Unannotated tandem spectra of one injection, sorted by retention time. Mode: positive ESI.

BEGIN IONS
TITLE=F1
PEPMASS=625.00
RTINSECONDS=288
114.0915 108
128.0639 115
133.0869 182
149.0237 585
207.0661 180
247.0587 150
305.1004 444
307.1520 106
331.0822 139
362.1910 226
365.1937 225
421.1115 238
450.2937 157
509.2941 476
510.2976 105
523.2729 635
524.2761 141
525.2845 162
537.2586 120
562.3946 999
563.3976 308
569.3144 121
END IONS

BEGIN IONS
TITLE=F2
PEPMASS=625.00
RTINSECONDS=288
130.1231 125
133.0873 168
149.0237 663
207.0661 190
247.0585 174
305.1003 506
305.1549 121
331.0822 159
362.1915 226
365.1934 296
421.1107 239
450.2937 180
453.1752 124
509.2932 602
510.2971 128
523.2725 614
524.2767 135
525.2836 156
537.2571 111
562.3940 999
563.3972 308
569.3133 119
END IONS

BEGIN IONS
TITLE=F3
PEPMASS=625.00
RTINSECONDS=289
112.1125 136
118.0654 145
130.1232 181
133.0875 175
145.0754 155
149.0236 867
207.0658 241
247.0583 236
305.1000 693
305.1565 202
331.0821 244
362.1906 179
365.1935 429
421.1106 300
450.2935 259
453.1745 218
509.2932 799
510.2968 169
523.2721 582
525.2829 146
562.3939 999
563.3959 293
END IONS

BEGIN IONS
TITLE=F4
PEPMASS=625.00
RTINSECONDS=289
112.1124 141
114.0918 150
118.0657 175
130.1229 167
145.0765 192
149.0238 999
207.0656 290
247.0582 248
265.1094 144
305.1000 775
305.1562 238
307.1518 159
331.0819 308
365.1935 486
421.1107 261
450.2939 336
453.1733 243
509.2932 892
510.2967 185
523.2725 477
562.3937 799
563.3964 241
END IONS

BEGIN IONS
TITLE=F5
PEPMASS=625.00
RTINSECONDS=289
114.0916 139
118.0654 181
145.0760 197
149.0237 999
207.0655 237
209.2016 121
227.1553 118
247.0581 246
305.1000 779
305.1552 154
306.1041 118
307.1515 130
331.0814 313
365.1929 417
421.1105 162
450.2932 378
453.1729 181
509.2928 813
510.2960 181
523.2723 319
562.3932 548
563.3972 146
END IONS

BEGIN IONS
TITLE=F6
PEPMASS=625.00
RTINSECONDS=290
114.0917 120
118.0657 155
121.0290 105
145.0765 195
149.0236 999
207.0654 225
209.2012 113
227.1544 95
247.0582 226
254.2117 109
305.1000 800
306.1035 108
307.1519 102
331.0811 315
365.1935 360
421.1105 97
450.2935 440
451.2968 102
509.2931 853
510.2965 186
523.2724 257
562.3934 379
END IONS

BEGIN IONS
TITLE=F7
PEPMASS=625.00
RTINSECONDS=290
114.0916 101
118.0656 172
121.0290 97
145.0762 181
149.0234 999
207.0652 208
209.2012 110
227.1547 113
247.0580 218
254.2113 123
305.0998 792
306.1040 111
307.1527 92
331.0812 410
365.1931 337
450.2937 456
451.2961 105
509.2928 905
510.2970 206
523.2723 229
562.3934 344
563.3957 100
END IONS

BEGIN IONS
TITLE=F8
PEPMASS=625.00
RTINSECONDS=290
114.0914 100
118.0652 193
121.0282 95
145.0764 237
149.0235 999
207.0655 213
209.2017 110
227.1552 129
247.0580 227
254.2117 159
305.1002 780
306.1039 111
307.1521 101
331.0813 533
365.1934 414
450.2932 400
509.2928 990
510.2960 217
523.2719 270
562.3928 404
563.3954 120
620.3074 119
END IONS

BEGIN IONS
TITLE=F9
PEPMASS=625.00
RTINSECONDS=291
114.0916 116
118.0653 229
145.0766 284
149.0237 904
207.0658 229
209.2019 125
227.1548 158
247.0585 208
254.2121 170
265.1128 116
305.1001 731
307.1522 124
331.0815 629
365.1933 551
450.2938 336
509.2935 999
510.2966 216
523.2728 365
562.3937 543
563.3960 164
601.1164 112
620.3087 188
END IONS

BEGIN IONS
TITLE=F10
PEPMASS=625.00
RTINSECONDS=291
118.0658 255
145.0760 283
149.0236 737
207.0659 251
209.2016 144
227.1550 174
247.0576 168
254.2118 213
265.1135 162
305.1002 596
307.1517 170
331.0817 624
365.1935 761
366.1977 141
421.1114 178
450.2934 278
509.2935 999
510.2965 213
523.2730 469
562.3940 710
563.3969 221
620.3078 319
END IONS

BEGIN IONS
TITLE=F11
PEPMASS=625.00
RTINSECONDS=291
118.0654 189
145.0763 241
149.0238 538
207.0656 275
214.0866 154
254.2116 225
265.1137 204
305.1001 337
307.1517 195
331.0818 481
365.1937 844
366.1969 158
421.1112 228
450.2930 260
509.2935 999
510.2968 220
523.2728 467
562.3937 861
563.3964 263
605.2227 151
620.3079 461
621.3111 171
END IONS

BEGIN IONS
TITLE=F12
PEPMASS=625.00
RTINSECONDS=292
91.0549 122
114.0917 130
145.0766 121
149.0237 303
207.0661 226
254.2114 159
265.1134 161
305.1004 135
307.1514 179
331.0815 245
365.1937 730
366.1981 140
421.1105 184
450.2942 244
509.2935 999
510.2969 221
523.2728 439
562.3937 707
563.3961 206
605.2215 155
620.3083 381
621.3107 130
END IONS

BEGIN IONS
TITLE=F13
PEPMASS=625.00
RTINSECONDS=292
91.0545 88
112.1126 93
114.0916 129
149.0236 216
207.0655 185
233.2023 131
254.2118 108
265.1126 116
307.1513 174
331.0815 116
365.1933 673
366.1982 126
421.1113 141
435.2565 84
450.2932 280
509.2931 999
510.2967 219
523.2726 364
562.3926 470
563.3962 133
605.2220 153
620.3074 228
END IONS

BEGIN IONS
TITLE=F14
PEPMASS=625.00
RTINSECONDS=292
84.9601 89
91.0547 86
112.1129 109
114.0918 131
149.0238 221
151.1217 137
207.0660 222
233.2022 212
265.1119 88
307.1525 169
365.1940 762
366.1974 135
421.1115 122
450.2942 368
463.3250 84
509.2938 999
510.2964 208
523.2727 333
561.3632 107
562.3922 286
605.2230 127
620.3080 120
END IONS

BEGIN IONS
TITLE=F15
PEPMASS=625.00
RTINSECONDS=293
84.9602 94
112.1124 115
114.0920 150
149.0239 279
151.1227 198
207.0658 291
229.0485 106
233.2021 339
307.1517 204
347.1826 102
365.1937 957
366.1977 187
421.1111 148
450.2938 452
451.2973 99
463.3266 122
509.2935 999
510.2962 218
523.2723 348
561.3619 140
562.3884 176
605.2225 93
END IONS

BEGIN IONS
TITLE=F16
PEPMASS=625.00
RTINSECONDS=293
77.0390 104
105.0335 104
112.1128 134
114.0914 153
149.0239 347
151.1227 250
207.0661 363
229.0481 136
233.2017 426
307.1517 200
347.1841 102
365.1939 999
366.1977 189
421.1109 175
450.2939 577
451.2973 131
463.3251 142
509.2935 848
510.2972 189
523.2725 347
561.3625 145
562.3837 107
END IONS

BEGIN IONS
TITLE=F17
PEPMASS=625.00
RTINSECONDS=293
69.0451 157
105.0339 145
112.1126 169
114.0918 210
149.0241 511
151.1229 357
207.0661 562
229.0480 206
233.2021 615
297.2177 157
307.1520 223
311.1837 128
365.1939 999
366.1972 200
421.1114 268
450.2943 899
451.2969 220
463.3262 233
509.2940 670
510.2971 150
523.2734 406
561.3618 130
END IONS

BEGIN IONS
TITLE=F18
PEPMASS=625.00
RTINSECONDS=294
69.0448 117
105.0339 108
112.1126 126
114.0916 171
149.0236 447
151.1228 299
207.0656 522
215.1395 91
229.0481 187
233.2015 492
297.2182 162
307.1525 168
311.1827 124
365.1933 575
366.1975 107
384.2037 121
421.1108 247
450.2937 999
451.2966 240
463.3253 215
509.2920 251
523.2719 234
END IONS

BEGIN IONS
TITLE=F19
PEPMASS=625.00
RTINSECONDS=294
69.0450 90
112.1123 94
114.0918 153
149.0238 368
151.1230 244
207.0659 449
215.1390 73
229.0481 157
233.2018 409
254.2121 79
297.2178 131
307.1522 114
311.1836 109
365.1937 308
384.2044 125
421.1110 235
450.2939 999
451.2975 241
463.3259 168
509.2930 74
523.2725 136
553.3185 78
END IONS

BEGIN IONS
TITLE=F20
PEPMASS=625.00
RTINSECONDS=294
69.0452 81
112.1125 71
114.0920 130
149.0235 366
151.1231 223
184.0739 67
207.0655 424
229.0483 159
233.2017 369
254.2117 79
297.2178 98
307.1523 114
311.1831 129
361.2200 66
365.1932 212
384.2037 142
421.1108 224
450.2936 999
451.2970 220
463.3250 142
523.2717 82
553.3184 81
END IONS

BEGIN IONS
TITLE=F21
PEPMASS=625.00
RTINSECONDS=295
69.0452 90
112.1122 84
114.0916 135
149.0237 432
151.1230 265
184.0734 94
207.0655 464
229.0480 190
233.2018 431
254.2119 102
307.1528 137
311.1830 151
361.2198 77
365.1928 201
384.2045 198
421.1111 262
450.2939 999
451.2971 228
463.3254 147
523.2726 80
553.3192 116
567.2998 83
END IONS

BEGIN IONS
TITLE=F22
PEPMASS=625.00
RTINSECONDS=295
69.0450 173
114.0918 156
133.0873 159
149.0236 587
151.1229 421
207.0659 692
229.0484 251
233.2016 708
254.2122 150
307.1524 201
311.1836 206
365.1932 318
384.2040 448
384.7060 154
421.1109 434
450.2937 999
451.2970 221
463.3250 176
553.3196 258
567.2986 171
569.3127 166
613.3389 136
END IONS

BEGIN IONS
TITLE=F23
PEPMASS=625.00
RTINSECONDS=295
69.0450 243
114.0913 169
133.0872 200
149.0237 584
151.1229 607
207.0656 631
229.0482 247
233.2017 999
234.2048 161
307.1520 200
311.1830 158
365.1929 363
384.2039 511
384.7058 175
421.1107 485
445.2047 192
450.2931 622
549.3617 148
553.3186 349
567.2988 269
569.3118 199
613.3395 165
END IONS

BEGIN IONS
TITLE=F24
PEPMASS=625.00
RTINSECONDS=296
69.0452 228
114.0920 135
133.0874 113
149.0238 403
151.1232 611
207.0658 405
229.0480 188
233.2016 999
234.2049 164
254.2123 120
307.1518 128
361.2211 114
365.1931 275
384.2044 287
421.1110 427
445.2050 284
450.2936 220
549.3627 122
553.3193 258
561.3619 96
567.2989 256
569.3110 128
END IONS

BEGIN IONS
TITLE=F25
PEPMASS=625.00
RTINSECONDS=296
69.0452 225
112.1126 79
114.0915 101
149.0236 357
151.1230 578
207.0657 331
229.0478 188
233.2017 999
234.2048 173
254.2118 118
307.1519 98
361.2199 93
365.1929 232
384.2044 135
421.1106 429
422.1146 73
445.2042 411
446.2087 83
549.3623 81
553.3196 208
567.2988 275
583.3286 93
END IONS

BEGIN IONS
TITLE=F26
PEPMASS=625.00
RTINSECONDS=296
69.0450 241
112.1124 80
114.0917 114
149.0237 419
151.1230 573
207.0654 370
229.0474 239
233.2015 999
234.2051 161
254.2122 144
265.1078 78
307.1521 117
333.0801 108
361.2198 104
365.1930 237
421.1104 500
422.1145 98
445.2046 612
446.2091 124
549.3620 86
553.3185 235
567.2986 336
END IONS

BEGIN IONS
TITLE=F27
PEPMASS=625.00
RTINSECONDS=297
69.0446 237
114.0913 147
149.0236 585
151.1232 584
207.0658 532
229.0476 338
233.2018 999
234.2052 170
254.2122 166
265.1085 121
302.2123 133
307.1525 147
333.0793 147
361.2200 165
365.1937 334
421.1111 742
422.1141 137
445.2045 854
446.2089 167
553.3201 423
567.2988 538
568.3014 128
END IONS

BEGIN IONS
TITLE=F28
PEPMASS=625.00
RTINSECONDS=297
69.0450 149
112.1125 147
114.0918 184
149.0237 854
151.1230 480
207.0657 746
229.0476 432
233.2017 810
254.2123 183
265.1078 162
302.2121 406
307.1521 185
311.1832 204
361.2201 205
365.1934 404
421.1107 999
422.1138 169
445.2049 824
446.2089 156
553.3192 654
567.2985 840
568.3019 211
END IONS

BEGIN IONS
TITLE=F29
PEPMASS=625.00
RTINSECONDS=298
112.1125 143
114.0921 179
149.0238 888
151.1230 240
207.0661 690
229.0484 425
233.2019 423
254.2120 166
265.1086 162
302.2124 572
307.1533 186
311.1833 208
361.2199 204
365.1933 360
421.1114 999
422.1147 185
445.2049 413
497.2011 141
553.3196 714
554.3237 166
567.2993 864
568.3024 192
END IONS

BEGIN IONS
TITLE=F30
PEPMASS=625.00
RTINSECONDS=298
114.0924 150
149.0240 859
189.0559 146
207.0657 673
229.0479 378
233.2021 184
254.2114 152
265.1087 162
302.2120 663
303.2140 128
307.1523 160
311.1833 209
361.2206 159
365.1935 307
421.1109 999
422.1147 181
445.2057 146
497.2025 139
553.3200 733
554.3233 174
567.2990 625
568.3033 147
END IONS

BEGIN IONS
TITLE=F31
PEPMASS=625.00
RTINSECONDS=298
112.1128 107
114.0918 123
149.0239 830
189.0556 146
207.0660 646
229.0477 376
254.2119 127
265.1090 163
302.2119 676
303.2151 129
305.1006 116
307.1529 139
311.1833 177
361.2190 134
365.1931 252
381.1195 103
421.1111 999
422.1151 172
497.2000 147
553.3199 810
554.3231 198
567.2992 399
END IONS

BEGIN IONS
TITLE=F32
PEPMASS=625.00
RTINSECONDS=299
114.0917 121
149.0239 724
189.0558 128
207.0657 526
229.0482 367
254.2121 110
265.1089 151
302.2123 570
303.2151 110
305.1010 112
307.1521 117
311.1836 113
349.1839 111
361.2201 121
365.1934 268
421.1108 840
422.1142 152
450.2940 98
497.2003 194
553.3198 999
554.3229 247
567.2994 306
END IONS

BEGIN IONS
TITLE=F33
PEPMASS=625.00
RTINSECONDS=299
114.0915 81
149.0237 489
189.0559 90
207.0657 340
229.0481 227
254.2122 69
265.1085 95
302.2120 281
305.1002 84
307.1519 83
349.1829 105
361.2202 79
365.1934 225
421.1104 556
422.1140 100
450.2933 115
497.1998 185
545.2858 65
549.3632 64
553.3193 999
554.3225 238
567.2985 223
END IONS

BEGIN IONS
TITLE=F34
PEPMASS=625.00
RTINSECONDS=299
114.0918 78
149.0238 374
189.0553 68
207.0658 265
229.0481 164
254.2120 57
265.1090 88
302.2121 124
305.1018 71
307.1522 73
349.1828 80
365.1936 225
421.1108 435
422.1140 79
450.2930 137
497.2006 144
545.2874 58
549.3626 62
553.3198 999
554.3227 241
567.2992 226
568.3024 59
END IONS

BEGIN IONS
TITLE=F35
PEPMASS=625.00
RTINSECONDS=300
112.1125 67
114.0919 97
149.0239 395
189.0561 70
207.0659 268
229.0485 168
254.2114 90
265.1097 91
305.1014 74
307.1526 81
349.1833 70
365.1936 256
421.1108 424
422.1145 79
450.2934 215
497.2007 111
545.2866 68
549.3633 81
553.3201 999
554.3237 235
567.2991 297
568.3036 77
END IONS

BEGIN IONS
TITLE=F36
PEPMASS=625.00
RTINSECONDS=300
84.9601 90
112.1125 98
114.0918 145
149.0240 540
207.0657 365
229.0484 291
254.2119 136
265.1102 113
279.0950 93
287.0563 130
305.1015 101
307.1516 107
365.1940 379
421.1113 484
450.2940 438
451.2979 101
545.2862 102
549.3625 126
553.3199 999
554.3233 244
567.2989 427
568.3018 99
END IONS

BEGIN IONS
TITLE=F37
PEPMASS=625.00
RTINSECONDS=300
84.9597 122
112.1121 118
114.0917 225
149.0240 697
199.0312 165
207.0658 490
229.0484 465
254.2113 142
265.1088 131
287.0560 207
305.1016 140
307.1512 145
365.1934 496
406.2172 166
421.1108 551
450.2935 798
451.2968 185
549.3623 153
553.3195 999
554.3223 233
567.2990 495
571.0875 162
END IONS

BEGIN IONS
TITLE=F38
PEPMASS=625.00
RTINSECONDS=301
112.1124 118
114.0916 208
121.0287 120
149.0237 717
199.0312 217
201.0472 114
207.0659 505
229.0483 545
265.1099 119
279.0947 125
287.0557 208
305.1011 145
307.1516 140
365.1931 487
406.2164 254
421.1105 526
450.2935 849
451.2968 190
553.3193 999
554.3226 222
567.2986 418
571.0875 175
END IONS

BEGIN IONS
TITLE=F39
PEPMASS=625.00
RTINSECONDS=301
112.1128 102
114.0918 168
121.0282 128
149.0240 724
199.0314 256
207.0657 541
229.0484 631
265.1086 102
270.0536 114
285.0767 99
287.0558 154
307.1518 112
365.1935 477
406.2172 233
421.1110 524
450.2943 562
451.2964 124
553.3198 999
554.3232 242
563.3771 120
567.2985 343
571.0875 127
END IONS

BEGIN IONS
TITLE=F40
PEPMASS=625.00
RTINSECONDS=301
114.0917 133
121.0287 193
133.0873 98
149.0238 999
171.0059 99
199.0311 286
207.0658 695
229.0482 782
265.1093 113
270.0530 100
307.1518 139
365.1933 511
366.1980 99
406.2166 223
421.1109 658
422.1137 112
450.2935 288
553.3197 999
554.3227 247
563.3774 132
567.2991 313
569.3042 103
END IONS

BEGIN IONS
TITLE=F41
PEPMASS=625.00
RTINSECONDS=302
114.0918 90
121.0287 210
149.0237 999
171.0056 93
199.0312 263
204.9811 98
207.0658 680
229.0480 702
230.0517 81
249.1217 78
265.1080 109
307.1520 112
365.1937 378
406.2163 202
421.1106 581
422.1140 105
450.2942 102
553.3197 755
554.3227 182
563.3773 122
567.2983 197
569.3063 81
END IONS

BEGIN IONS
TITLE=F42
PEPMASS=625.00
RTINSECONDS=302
121.0287 225
133.0879 69
149.0237 999
150.0269 75
171.0058 77
199.0313 198
204.9814 118
207.0659 660
208.0692 79
229.0480 586
249.1223 69
265.1078 111
307.1514 95
365.1936 286
406.2169 191
406.7185 68
421.1105 524
422.1147 95
553.3197 546
554.3218 125
563.3781 137
567.2988 143
END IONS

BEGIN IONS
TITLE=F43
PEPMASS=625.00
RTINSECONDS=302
121.0286 236
149.0236 999
150.0271 84
171.0057 73
199.0312 134
204.9811 135
207.0656 634
208.0688 72
229.0480 539
230.0516 60
249.1226 65
265.1077 114
307.1515 77
365.1935 234
406.2170 140
421.1105 515
422.1148 93
553.3193 350
554.3234 89
563.3781 186
564.3811 57
567.2983 131
END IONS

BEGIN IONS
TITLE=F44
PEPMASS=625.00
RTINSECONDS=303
121.0287 245
149.0236 999
150.0269 86
171.0055 73
189.0553 55
199.0309 66
204.9810 136
207.0655 633
208.0686 70
229.0478 524
230.0506 59
265.1077 118
302.0913 57
307.1525 62
365.1931 192
406.2166 73
421.1105 519
422.1144 99
553.3190 168
563.3776 217
564.3806 63
567.2983 100
END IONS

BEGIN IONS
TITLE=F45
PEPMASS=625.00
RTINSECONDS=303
121.0288 243
149.0238 999
150.0273 84
171.0055 76
189.0554 51
204.9814 130
207.0657 648
208.0692 76
229.0480 573
230.0515 64
265.1079 122
302.0912 66
307.1522 50
365.1937 161
421.1109 560
422.1144 102
437.0775 49
443.1463 45
553.3204 67
563.3782 198
564.3810 56
567.2986 67
END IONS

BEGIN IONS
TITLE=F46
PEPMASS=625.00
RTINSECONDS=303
121.0288 243
149.0238 999
150.0272 84
171.0054 75
189.0557 50
204.9815 132
207.0657 654
208.0695 80
229.0479 586
230.0513 67
265.1081 116
302.0912 72
307.1523 55
365.1940 165
421.1111 574
422.1140 107
437.0773 52
443.1469 50
563.3777 161
564.3806 47
567.2986 41
597.3456 42
END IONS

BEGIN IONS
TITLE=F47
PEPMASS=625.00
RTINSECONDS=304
121.0287 245
149.0237 999
150.0271 85
171.0056 75
189.0554 46
204.9811 126
207.0656 649
208.0691 76
229.0476 560
230.0513 69
265.1076 115
302.0913 68
307.1518 62
365.1933 209
366.1972 42
421.1105 570
422.1142 103
437.0778 48
443.1472 48
563.3779 139
564.3809 41
597.3458 49
END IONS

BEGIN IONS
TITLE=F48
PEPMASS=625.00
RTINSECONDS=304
114.0919 55
121.0287 211
149.0236 999
150.0271 81
171.0057 83
199.0311 85
204.9813 101
207.0656 677
208.0686 73
229.0476 637
230.0505 70
265.1076 114
307.1519 77
365.1934 273
366.1972 53
421.1104 764
422.1137 135
437.0774 59
563.3769 215
564.3806 65
597.3459 76
611.3246 90
END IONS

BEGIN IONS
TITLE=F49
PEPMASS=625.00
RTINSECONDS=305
114.0917 69
121.0287 165
149.0237 916
150.0272 73
171.0057 90
199.0311 139
207.0657 670
208.0691 79
229.0477 692
230.0508 74
265.1079 99
307.1526 65
310.1626 77
365.1935 221
421.1105 999
422.1140 187
437.0771 67
443.0923 66
563.3777 324
564.3808 93
597.3456 98
611.3250 128
END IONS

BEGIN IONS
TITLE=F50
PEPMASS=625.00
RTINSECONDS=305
114.0918 75
121.0286 116
149.0236 770
171.0053 75
199.0315 174
207.0658 594
208.0694 65
229.0477 611
230.0512 72
265.1080 81
305.1002 59
310.1626 91
365.1934 127
381.1186 65
421.1107 999
422.1138 180
437.0773 60
443.0924 62
563.3778 485
564.3810 150
597.3454 118
611.3250 146
END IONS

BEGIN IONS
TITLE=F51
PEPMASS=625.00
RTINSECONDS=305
114.0917 86
121.0289 114
149.0236 759
171.0054 85
199.0311 194
207.0659 578
208.0697 71
229.0480 620
230.0517 75
265.1073 84
310.1636 104
311.1810 64
354.1896 71
365.1938 88
381.1194 67
421.1108 999
422.1147 188
437.0770 60
563.3781 676
564.3808 205
597.3466 157
611.3250 187
END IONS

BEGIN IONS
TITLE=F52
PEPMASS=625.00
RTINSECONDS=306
114.0921 93
121.0288 151
149.0238 917
150.0276 67
171.0056 101
199.0312 174
207.0657 673
208.0684 76
229.0478 765
230.0514 86
254.2123 78
265.1081 108
310.1632 110
311.1805 87
354.1885 129
365.1933 84
421.1105 999
422.1139 179
563.3781 752
564.3809 219
597.3456 213
611.3246 252
END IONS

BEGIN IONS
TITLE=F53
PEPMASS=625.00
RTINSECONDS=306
114.0917 79
121.0286 194
149.0237 999
150.0270 86
171.0057 104
199.0311 89
204.9813 96
207.0656 702
208.0691 86
229.0476 774
230.0511 89
265.1078 104
310.1631 83
311.1829 81
354.1892 176
421.1105 862
422.1143 157
563.3780 615
564.3815 181
597.3462 309
598.3491 83
611.3245 244
END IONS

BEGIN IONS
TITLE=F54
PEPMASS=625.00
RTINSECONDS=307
114.0915 60
121.0287 218
149.0237 999
150.0273 80
171.0056 93
204.9812 129
207.0657 653
208.0689 74
229.0478 701
230.0509 77
265.1076 108
311.1817 54
354.1893 190
365.1926 63
421.1109 662
422.1141 127
437.0782 53
563.3779 467
564.3807 133
597.3462 376
598.3500 98
611.3253 166
END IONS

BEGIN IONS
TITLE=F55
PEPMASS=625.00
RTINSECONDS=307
114.0916 62
121.0286 231
149.0237 999
150.0274 81
167.0343 60
171.0054 79
204.9812 149
207.0656 600
208.0692 71
229.0477 569
230.0509 64
265.1076 123
354.1889 199
365.1937 57
421.1105 539
422.1134 99
563.3778 494
564.3810 147
576.4083 59
597.3458 486
598.3496 132
611.3248 121
END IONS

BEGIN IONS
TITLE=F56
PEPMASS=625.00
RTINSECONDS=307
121.0288 250
149.0238 999
150.0271 83
167.0345 68
171.0055 59
204.9814 161
207.0658 558
208.0692 65
229.0482 460
265.1078 139
278.1367 66
354.1892 195
421.1108 444
422.1139 76
450.2931 61
541.2271 58
563.3784 524
564.3814 162
576.4088 67
597.3459 599
598.3489 158
611.3243 101
END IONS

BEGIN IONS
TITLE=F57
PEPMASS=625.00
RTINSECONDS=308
121.0286 260
149.0236 999
150.0272 80
167.0342 76
204.9810 163
207.0656 527
208.0694 63
229.0480 379
265.1075 150
278.1372 73
354.1889 190
421.1104 356
422.1138 68
443.1457 71
450.2933 88
541.2259 77
563.3781 517
564.3808 159
576.4081 61
597.3457 598
598.3491 159
611.3243 98
END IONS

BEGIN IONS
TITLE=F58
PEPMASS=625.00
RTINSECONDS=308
121.0286 259
149.0235 999
150.0270 80
167.0341 81
204.9810 167
207.0655 503
229.0479 319
265.1077 146
278.1369 80
305.1006 66
354.1887 199
421.1102 336
428.2299 67
443.1465 81
450.2929 123
479.1529 60
541.2255 101
563.3777 480
564.3804 141
597.3453 424
598.3494 114
611.3242 101
END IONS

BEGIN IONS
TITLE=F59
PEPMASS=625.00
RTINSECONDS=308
121.0285 254
149.0236 999
150.0271 76
167.0342 79
204.9813 170
207.0657 481
229.0482 260
265.1077 156
278.1373 85
305.1006 74
354.1889 223
421.1108 342
428.2304 108
443.1454 70
450.2933 174
479.1529 75
541.2261 104
563.3775 441
564.3809 139
597.3454 300
598.3489 77
611.3243 96
END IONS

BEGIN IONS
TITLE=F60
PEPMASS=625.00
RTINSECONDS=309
121.0286 257
149.0234 999
150.0270 78
167.0342 78
204.9810 177
207.0655 462
229.0485 200
265.1078 167
278.1370 89
305.1004 100
354.1890 241
365.1929 81
421.1103 419
422.1141 81
428.2298 151
450.2933 306
479.1526 109
541.2255 87
563.3776 454
564.3810 129
597.3453 276
611.3243 111
END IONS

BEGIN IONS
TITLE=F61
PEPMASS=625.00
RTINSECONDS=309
121.0288 249
149.0236 999
204.9811 153
207.0656 464
229.0497 144
265.1078 188
278.1373 84
305.1005 114
311.1829 89
354.1887 259
365.1925 114
421.1107 587
422.1141 100
428.2301 192
450.2937 480
451.2971 109
479.1529 155
563.3774 480
564.3802 135
597.3459 418
598.3487 103
611.3239 140
END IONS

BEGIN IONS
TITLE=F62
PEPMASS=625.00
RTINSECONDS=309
114.0923 132
121.0285 219
149.0237 999
204.9813 127
207.0657 450
229.0512 121
265.1080 225
305.1010 160
311.1829 109
354.1888 310
365.1938 192
421.1105 634
422.1145 120
428.2310 178
450.2938 536
451.2964 123
479.1531 240
563.3774 587
564.3801 170
597.3456 691
598.3492 196
611.3235 201
END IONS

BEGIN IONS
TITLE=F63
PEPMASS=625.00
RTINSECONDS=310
114.0916 146
121.0287 174
149.0238 846
204.9810 95
207.0657 389
265.1076 234
278.1375 107
305.1006 183
349.1274 96
354.1891 290
365.1939 235
405.2472 130
421.1107 500
450.2944 383
463.3247 139
479.1530 294
563.3777 575
564.3809 170
589.3146 111
597.3456 999
598.3497 261
611.3245 240
END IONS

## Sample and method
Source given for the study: cover crops
Material: root exudate
Setting: hydroponic
Method: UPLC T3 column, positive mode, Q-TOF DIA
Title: CoverCrop RootExudates LCMS/MS DIA
Accession: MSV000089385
